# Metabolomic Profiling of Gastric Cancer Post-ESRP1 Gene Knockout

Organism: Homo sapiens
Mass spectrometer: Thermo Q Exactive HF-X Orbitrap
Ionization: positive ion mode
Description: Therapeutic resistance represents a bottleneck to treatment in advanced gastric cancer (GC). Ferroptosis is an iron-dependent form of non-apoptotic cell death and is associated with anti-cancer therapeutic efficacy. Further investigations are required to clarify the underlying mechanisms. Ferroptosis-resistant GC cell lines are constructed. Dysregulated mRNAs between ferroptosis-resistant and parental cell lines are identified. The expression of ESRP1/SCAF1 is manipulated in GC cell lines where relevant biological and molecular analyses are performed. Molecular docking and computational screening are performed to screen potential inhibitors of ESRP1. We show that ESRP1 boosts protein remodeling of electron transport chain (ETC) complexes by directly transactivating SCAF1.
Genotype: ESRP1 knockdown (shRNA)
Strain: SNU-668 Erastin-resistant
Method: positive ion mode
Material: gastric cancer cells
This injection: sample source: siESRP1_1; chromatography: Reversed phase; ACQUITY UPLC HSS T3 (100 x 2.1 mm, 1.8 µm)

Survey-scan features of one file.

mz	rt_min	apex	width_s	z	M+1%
102.092	0.01	6.9e6	2	-	-
256.263	0.01	1.3e6	25	-	-
280.263	0.01	1.2e6	14	-	-
154.990	0.01	1.1e6	15	-	-
282.278	0.02	6.1e6	24	-	-
129.127	0.02	9.5e5	2	-	-
83.086	0.02	4.8e6	2	-	-
85.102	0.02	1.6e6	1	-	-
84.067	0.02	1.6e6	1	-	-
85.085	0.02	1.1e7	2	-	-
73.532	0.02	4.7e6	5	-	-
74.061	0.02	2.8e6	9	-	-
91.543	0.03	1.2e6	12	-	-
70.013	0.03	1.2e6	22	-	-
195.101	0.03	2.5e6	25	-	-
98.512	0.03	1.9e6	10	-	-
182.985	0.03	5.2e6	23	-	-
84.066	0.04	1.2e6	2	-	-
84.095	0.05	1.6e6	3	-	-
283.282	0.05	1.5e6	23	-	-
83.069	0.05	1.1e6	25	-	-
85.084	0.05	1.2e7	3	-	-
102.092	0.05	8.5e6	3	1	7
94.045	0.06	8.7e6	2	-	-
84.096	0.06	1.4e6	3	-	-
85.102	0.07	1.6e6	4	-	-
163.111	0.07	9.1e5	25	-	-
94.046	0.08	7.9e6	2	-	-
249.184	0.08	2.0e6	25	-	-
84.067	0.08	1.5e6	7	-	-
84.045	0.08	8.6e5	25	-	-
85.085	0.09	1.0e7	4	-	-
222.112	0.09	2.7e6	23	-	-
118.086	0.09	3.1e6	20	-	-
95.049	0.09	8.7e5	7	-	-
88.076	0.10	7.7e6	3	-	-
125.986	0.10	2.1e6	18	-	-
83.537	0.11	1.9e6	3	-	-
94.546	0.12	1.1e6	3	-	-
94.045	0.13	7.7e6	7	-	-
